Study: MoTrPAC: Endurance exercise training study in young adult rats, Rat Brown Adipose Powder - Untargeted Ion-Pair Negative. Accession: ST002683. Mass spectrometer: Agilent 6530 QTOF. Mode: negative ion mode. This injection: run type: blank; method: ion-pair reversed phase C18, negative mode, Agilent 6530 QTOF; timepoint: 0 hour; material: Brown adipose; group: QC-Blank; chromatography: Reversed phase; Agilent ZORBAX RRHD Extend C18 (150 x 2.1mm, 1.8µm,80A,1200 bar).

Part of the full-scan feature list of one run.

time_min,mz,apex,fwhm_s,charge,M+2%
13.44,555.015,6.0e3,34,3,-
13.44,651.031,5.8e3,49,1,-
13.44,741.040,5.6e3,55,-,-
13.44,671.036,5.3e3,54,-,-
13.44,665.035,5.2e3,45,1,-
13.44,458.239,5.0e3,5,-,-
13.44,533.015,4.5e3,21,1,-
13.46,597.022,5.4e3,20,-,-
13.46,655.031,5.2e3,25,-,-
13.46,759.039,5.1e3,53,-,-
13.46,611.026,4.7e3,23,-,-
13.46,573.012,4.6e3,25,-,-
13.46,791.042,4.5e3,46,-,-
13.48,558.328,1.8e4,5,1,-
13.48,707.038,5.3e3,53,1,-
13.48,629.033,5.3e3,52,-,-
13.48,643.030,5.2e3,29,1,-
13.48,697.039,5.2e3,47,1,-
13.48,661.031,5.1e3,26,1,98
13.49,316.921,9.6e3,78,-,-
13.49,619.029,6.0e3,58,-,-
13.49,677.033,5.2e3,65,-,-
13.51,727.033,5.5e3,54,-,-
13.51,669.031,5.1e3,63,-,-
13.51,751.039,5.1e3,49,-,-
13.51,739.039,4.9e3,51,-,-
13.51,737.040,4.7e3,52,-,-
13.51,773.044,4.7e3,43,-,-
13.51,565.018,4.7e3,18,-,-
13.51,743.039,4.6e3,51,1,-
13.51,779.046,4.5e3,40,-,-
13.53,725.037,5.5e3,43,-,-
13.53,637.029,5.5e3,57,-,-
13.53,693.035,5.3e3,52,-,-
13.53,747.040,5.3e3,49,-,-
13.53,695.032,5.1e3,45,1,-
13.53,729.038,5.0e3,51,-,-
13.53,765.041,4.9e3,36,-,-
13.53,583.021,4.5e3,16,-,-
13.53,769.045,4.5e3,32,1,107
13.54,675.035,5.1e3,59,1,-
13.54,689.038,4.8e3,56,-,-
13.56,701.032,5.8e3,40,-,-
13.56,775.043,5.2e3,41,1,-
13.56,711.036,4.9e3,33,-,-
13.56,657.035,4.8e3,50,-,-
13.56,681.027,4.8e3,40,-,-
13.56,745.035,4.7e3,46,-,-
13.56,755.042,4.6e3,48,-,-
13.57,715.037,5.1e3,45,-,-
13.59,721.039,4.7e3,46,1,-
13.61,655.022,4.5e3,19,-,-
13.62,733.038,5.1e3,50,-,-
13.62,713.032,4.7e3,45,1,-
13.64,731.033,4.8e3,44,-,-
13.67,1166.696,7.5e3,45,-,-
13.67,683.035,5.7e3,50,-,-
13.67,953.043,4.4e3,63,-,-
13.69,277.181,4.5e4,6,1,-
13.69,362.158,6.9e3,4,-,-
13.74,537.343,7.7e3,5,-,-
13.77,539.358,2.8e5,5,1,8
13.77,401.898,1.1e4,84,-,-
13.77,838.542,6.4e3,6,-,-
13.79,542.333,5.1e5,5,1,7
13.81,146.966,2.1e4,81,-,-
13.81,571.853,1.5e4,79,-,-
13.81,486.876,1.3e4,80,-,-
13.84,911.763,1.1e4,68,-,-
13.87,741.808,1.4e4,64,-,-
13.87,1081.717,1.1e4,9,-,-
13.87,496.304,5.5e3,8,1,-
13.89,826.786,1.3e4,67,-,-
13.89,287.121,6.5e3,4,-,-
13.91,59.014,2.0e4,11,-,-
13.91,367.212,1.8e4,4,-,-
13.91,656.831,1.4e4,64,-,-
13.91,1166.694,8.9e3,8,-,-
13.97,411.237,8.2e3,5,-,-
13.97,316.910,7.4e3,9,-,-
13.99,982.957,2.3e4,9,-,-
14.01,868.035,5.4e3,9,-,-
14.01,1037.988,4.7e3,10,-,-
14.01,1122.981,4.5e3,9,-,-
14.01,132.918,4.5e3,19,-,-
14.04,326.182,9.5e4,9,1,-
14.04,911.732,1.3e4,9,-,-
14.04,996.706,1.2e4,9,-,-
14.06,1081.681,1.1e4,9,-,-
14.06,979.984,1.1e4,9,1,-
14.06,1166.655,8.8e3,9,-,-
14.07,571.834,1.5e4,9,-,-
14.07,741.784,1.5e4,9,-,-
14.09,656.808,1.5e4,9,-,-
14.09,826.758,1.5e4,9,-,-
14.09,401.884,1.1e4,9,-,-
14.09,231.935,6.0e3,9,-,-
14.14,868.022,4.7e3,18,-,-
14.16,952.998,5.9e3,27,-,-
14.17,470.239,1.9e4,16,1,-
14.19,656.801,1.4e4,20,-,-
14.19,484.256,5.0e3,22,-,-
14.21,741.775,1.4e4,21,-,-
14.21,1166.642,1.0e4,16,1,-
14.21,316.907,7.5e3,21,-,-
14.22,571.829,1.5e4,27,-,-
14.22,1122.971,5.3e3,29,-,-
14.26,996.695,1.2e4,17,-,-
14.27,401.881,1.2e4,27,-,-
14.32,826.748,1.4e4,17,-,-
14.32,572.287,6.3e3,31,1,25
14.32,980.985,4.4e3,38,1,-
14.34,1037.985,6.4e3,29,1,-
14.36,231.933,7.1e3,27,-,-
14.39,265.137,4.4e4,5,1,-
14.39,529.330,7.6e3,5,1,-
14.39,350.111,4.7e3,4,-,-
14.41,389.293,6.2e3,33,-,-
14.41,440.142,5.5e3,6,1,-
14.44,976.941,8.7e3,9,-,-
14.44,1146.886,6.3e3,10,1,-
14.46,297.142,2.6e5,9,1,6
14.46,382.116,2.7e4,9,1,9
14.46,806.988,1.4e4,10,1,14
14.46,1042.143,5.7e3,6,1,24
14.47,561.337,3.3e4,9,1,11
14.47,552.065,2.3e4,9,1,-
14.47,982.950,2.3e4,27,-,-
14.47,637.039,2.0e4,10,1,11
14.47,467.090,2.0e4,9,1,7
14.47,327.183,1.6e4,29,-,-
14.47,722.014,1.5e4,10,1,11
14.47,891.964,1.1e4,10,-,-
14.47,503.363,8.9e3,5,1,-
14.47,787.221,7.2e3,7,1,22
14.47,1061.914,7.1e3,11,-,-
14.47,872.195,5.7e3,8,1,20
14.47,617.272,5.6e3,7,1,29
14.47,702.247,5.6e3,7,1,-
14.47,957.170,4.9e3,8,1,33
14.49,979.977,1.1e4,29,-,-
14.52,983.966,5.9e3,38,1,-
14.54,205.153,1.6e4,5,-,-
14.54,388.232,5.8e3,5,-,-
14.57,808.573,9.2e3,21,1,36
14.61,309.165,9.7e3,4,-,-
14.61,990.967,9.4e3,13,1,-
14.61,1160.919,5.8e3,12,1,-
14.64,566.088,2.8e4,12,1,9
14.64,815.262,1.6e4,9,-,-
14.64,905.990,1.1e4,12,1,21
14.64,1155.162,6.0e3,10,1,22
14.64,389.301,4.9e3,12,-,-
14.64,398.136,4.6e3,7,-,-
14.66,311.162,6.3e5,10,1,6
14.66,361.179,3.8e4,4,1,14
14.66,301.159,3.8e4,5,1,-
14.66,557.415,8.9e3,4,1,-
14.66,489.354,4.7e3,12,1,-
14.66,737.042,4.6e3,12,1,-
14.67,982.968,2.2e4,12,-,-
14.67,821.014,1.6e4,12,1,13
14.67,900.234,1.1e4,10,1,24
14.67,652.066,5.5e3,10,-,-
14.67,824.535,4.6e3,8,1,26
14.67,323.161,4.5e3,12,1,-
14.69,575.360,7.7e4,10,1,10
14.69,481.112,3.5e4,10,1,8
14.69,730.286,1.5e4,8,1,22
14.69,421.216,1.5e4,5,1,-
14.69,353.192,6.7e3,5,-,-
14.69,816.264,6.5e3,9,1,-
14.69,734.394,4.5e3,5,1,-
14.71,396.137,6.9e4,10,1,-
14.71,645.311,2.1e4,8,1,-
14.71,623.329,2.0e4,8,1,-
14.71,736.039,1.7e4,12,-,-
14.71,985.212,1.0e4,10,1,22
14.71,393.162,8.5e3,10,1,-
14.71,1070.188,8.3e3,10,-,-
14.71,314.163,6.2e3,9,-,-
14.71,809.579,5.9e3,12,-,-
14.72,651.063,2.4e4,12,-,-
14.81,557.427,5.0e3,5,1,-
14.84,666.096,6.6e3,13,-,-
14.86,325.185,4.9e5,11,-,-
14.86,326.193,1.8e5,165,-,-
14.86,327.191,3.6e4,13,1,-
14.86,758.334,8.3e3,10,-,-
14.86,407.187,6.3e3,11,1,-
14.87,589.389,5.1e4,11,1,12
14.87,410.162,4.9e4,11,1,-
14.87,495.140,2.9e4,11,1,8
14.87,293.179,2.1e4,5,1,-
14.87,673.358,9.6e3,11,1,22
14.87,1013.268,6.5e3,11,1,-
14.87,581.120,6.3e3,11,1,-
14.89,751.074,4.9e3,12,1,-
14.92,835.050,1.6e4,13,1,13
14.92,1005.004,8.8e3,14,-,-
14.92,1174.960,6.4e3,14,-,-
14.94,580.117,2.7e4,12,-,-
14.94,665.095,2.3e4,12,-,-
14.94,750.072,1.7e4,13,-,-
14.94,920.027,1.1e4,13,1,-
14.94,843.313,1.0e4,11,1,23
14.94,651.375,9.5e3,11,1,-
14.94,928.290,9.0e3,11,1,18
14.94,1089.984,7.2e3,14,1,22
14.94,1098.245,5.5e3,11,-,-
14.99,605.320,1.9e4,5,1,-
14.99,602.346,7.6e3,5,1,11
14.99,500.279,7.4e3,5,1,-
15.01,718.417,3.6e4,5,1,15
15.01,655.421,9.6e3,5,1,17
15.04,581.320,7.6e4,5,1,7
15.04,578.346,2.6e4,5,1,9
15.04,666.298,1.4e4,5,1,10
15.04,836.252,1.3e4,5,1,-
15.04,921.230,9.1e3,6,1,14
15.04,476.278,9.0e3,5,1,-
15.04,1006.207,8.2e3,5,1,-
15.04,751.275,7.3e3,6,1,17
15.04,1091.184,5.8e3,6,1,-
15.04,1176.164,4.8e3,5,-,-
15.09,339.200,1.0e5,13,1,6
15.09,424.177,1.1e4,13,1,11
15.09,337.205,8.5e3,5,1,-
15.09,509.155,7.7e3,13,1,10
15.09,594.132,7.5e3,12,-,-
15.11,603.404,9.4e3,13,1,16
15.11,679.110,7.5e3,12,-,-
15.12,934.042,4.4e3,12,-,-
15.14,812.252,8.0e3,6,1,-
15.14,642.299,7.3e3,7,1,-
15.14,573.422,5.4e3,6,1,-
15.15,557.320,4.0e4,5,1,-
15.15,554.346,1.2e4,6,1,-
15.15,727.275,7.4e3,6,1,-
15.15,897.230,5.6e3,6,1,-
15.15,982.208,4.7e3,6,-,-
15.19,381.232,5.7e3,6,1,-
15.19,764.087,5.6e3,12,-,-
15.20,849.064,5.2e3,12,-,-
15.24,826.785,1.4e4,20,-,-
15.24,911.764,1.2e4,19,1,-
15.24,607.336,9.5e3,5,1,-
15.24,1166.696,8.4e3,18,1,-
15.25,544.327,2.5e4,5,1,11
15.25,996.741,1.2e4,20,-,-
15.25,1081.719,1.1e4,19,-,-
15.25,583.336,7.2e3,5,1,-
15.25,481.331,5.4e3,6,1,-
15.30,146.966,5.7e4,17,-,-
15.30,277.217,7.1e3,6,1,-
15.30,452.278,4.8e3,6,1,-
15.32,557.321,3.9e5,6,1,6
15.32,554.346,1.8e5,6,1,6
15.32,642.298,5.8e4,7,1,7
15.32,812.253,4.1e4,8,1,8
15.32,1052.653,3.4e4,5,1,20
15.32,897.231,2.9e4,8,1,9
15.32,727.276,2.6e4,7,1,11
15.32,227.202,2.1e4,5,1,-
15.32,982.209,2.0e4,8,1,13
15.32,1137.630,2.0e4,5,1,19
15.32,1067.186,1.4e4,9,1,12
15.32,1152.163,1.2e4,10,1,-
15.32,639.324,1.0e4,7,1,9
15.34,636.349,8.9e3,5,1,14
15.39,321.211,5.6e3,5,-,-
15.44,583.337,6.3e4,7,1,7
15.44,580.362,2.1e4,7,1,9
15.44,668.314,1.3e4,7,1,8
15.44,838.269,1.1e4,7,1,11
15.44,923.246,9.3e3,6,1,12
15.44,753.292,7.7e3,7,1,-
15.44,1008.224,6.7e3,6,1,-
15.45,1093.203,6.0e3,7,1,-
15.47,253.217,1.3e4,8,1,-
15.54,316.921,6.7e3,120,-,-
15.55,241.217,5.0e3,7,-,-
15.59,303.233,1.1e4,5,1,-
15.59,541.326,4.8e3,6,-,-
15.60,982.993,3.9e5,4,1,4
15.60,980.018,1.4e5,4,1,5
15.60,473.283,6.5e4,5,1,5
15.67,279.233,5.6e4,5,1,-
15.67,361.236,4.8e3,6,1,-
15.69,241.217,5.6e3,6,1,-
15.69,364.211,5.4e3,5,-,-
15.72,868.064,4.8e3,81,1,-
15.80,996.742,1.8e4,90,-,-
15.84,1122.996,4.8e3,76,-,-
15.94,953.042,4.9e3,81,1,-
15.97,1166.697,1.4e4,86,1,-
16.02,585.353,2.7e4,7,1,8
16.02,582.378,8.7e3,7,1,-
16.02,670.330,5.5e3,7,1,-
16.04,840.285,5.0e3,8,1,13
16.04,925.262,4.5e3,7,1,10
16.07,422.214,5.1e3,6,-,-
16.09,255.233,3.0e5,6,1,2
16.09,340.211,2.4e4,6,1,-
16.09,337.236,2.2e4,6,1,-
16.09,511.474,1.6e4,5,1,-
16.09,533.455,9.1e3,5,1,-
16.12,1038.019,4.8e3,84,-,-
16.14,571.854,2.0e4,112,-,-
16.14,656.831,2.0e4,109,-,-
16.14,826.787,2.0e4,98,-,-
16.20,1081.719,1.6e4,86,-,-
16.20,363.251,6.1e3,6,1,-
16.22,281.248,5.4e4,6,1,-
16.22,366.226,5.1e3,6,1,-
16.24,486.876,1.7e4,115,-,-
16.37,911.764,1.7e4,99,1,-
16.40,741.809,1.9e4,102,-,-
16.45,470.262,2.2e4,7,1,13
16.52,915.599,2.4e4,6,1,22
16.54,978.595,5.0e4,6,1,22
16.54,269.249,4.8e3,6,-,-
16.65,1020.492,6.3e3,62,-,-
16.75,850.537,1.4e4,62,-,-
16.75,417.323,6.9e3,7,1,-
16.77,544.280,5.1e3,23,-,-
16.82,765.559,4.5e4,61,-,-
16.82,1019.488,1.3e4,62,-,-
16.82,1104.466,9.6e3,62,1,-
16.83,849.534,2.7e4,62,-,-
16.88,766.562,1.4e4,61,-,-
16.88,847.524,1.1e4,53,-,-
16.88,932.497,6.9e3,52,1,-
16.90,935.515,8.6e3,64,-,-
16.90,1017.473,4.7e3,52,-,-
16.93,764.556,1.0e5,61,-,-
16.93,389.309,8.3e3,152,-,-
16.95,124.983,9.3e4,214,-,-
16.95,934.511,1.7e4,63,-,-
17.05,465.176,4.8e3,8,-,-
17.07,283.265,4.5e5,7,1,3
17.07,368.242,3.3e4,8,1,5
17.07,365.267,3.2e4,8,1,3
17.07,567.536,2.0e4,6,1,11
17.07,951.896,1.6e4,9,1,39
17.07,589.518,1.1e4,6,1,17
17.07,985.831,5.5e3,8,1,23
17.07,450.245,5.1e3,8,1,-
17.07,447.271,4.5e3,8,-,-
17.15,821.564,5.4e3,53,-,-
17.17,946.538,8.6e3,29,1,-
17.18,861.561,4.0e4,29,1,-
17.18,819.551,1.3e4,51,1,-
17.20,880.632,7.3e3,29,-,-
17.23,409.311,8.4e3,6,1,-
17.25,858.584,2.0e4,29,-,-
17.32,731.623,5.1e4,42,-,-
17.32,667.625,4.1e4,42,-,-
17.32,883.604,1.4e4,4,-,-
17.32,943.585,4.8e3,29,-,-
17.33,857.573,1.9e4,21,-,-
17.33,1114.478,5.7e3,21,-,-
17.35,805.637,1.2e4,46,-,-
17.35,1029.500,7.5e3,22,-,-
17.35,844.560,5.4e3,28,-,-
17.37,762.577,2.9e4,53,-,-
17.37,727.592,1.9e4,26,-,-
17.37,944.527,1.3e4,20,1,-
17.38,727.645,2.8e4,41,1,-
17.38,804.639,1.2e4,46,-,-
17.38,880.632,7.9e3,11,1,-
17.38,956.638,4.8e3,43,-,-
17.40,859.548,6.5e4,21,-,-
17.40,809.601,5.8e4,29,1,19
17.40,790.588,3.2e4,28,1,37
17.40,750.542,4.8e3,57,-,-
17.42,843.558,9.7e3,28,-,-
17.42,789.613,8.5e3,25,-,-
17.43,885.563,2.9e4,17,-,-
17.43,806.623,1.3e4,37,1,-
17.45,856.571,3.4e4,21,-,-
17.45,759.566,1.7e4,50,-,-
17.45,728.595,1.2e4,27,1,-
17.45,736.523,6.1e3,50,-,-
17.47,808.598,9.8e4,29,-,-
17.47,732.623,2.2e4,41,1,-
17.47,763.548,1.8e4,50,-,-
17.47,869.568,1.2e4,20,1,28
17.47,880.576,1.2e4,11,1,-
17.47,865.596,8.5e3,25,1,-
17.47,942.586,6.6e3,27,-,-
17.47,845.565,6.4e3,26,-,-
17.48,730.621,9.4e4,41,-,-
17.48,668.627,2.4e4,42,1,-
17.48,882.612,2.3e4,32,1,51
17.48,886.567,1.6e4,18,1,-
17.48,788.614,1.5e4,26,-,-
17.48,823.615,7.8e3,28,-,-
17.48,729.645,7.7e3,42,-,-
17.48,970.538,5.3e3,18,1,-
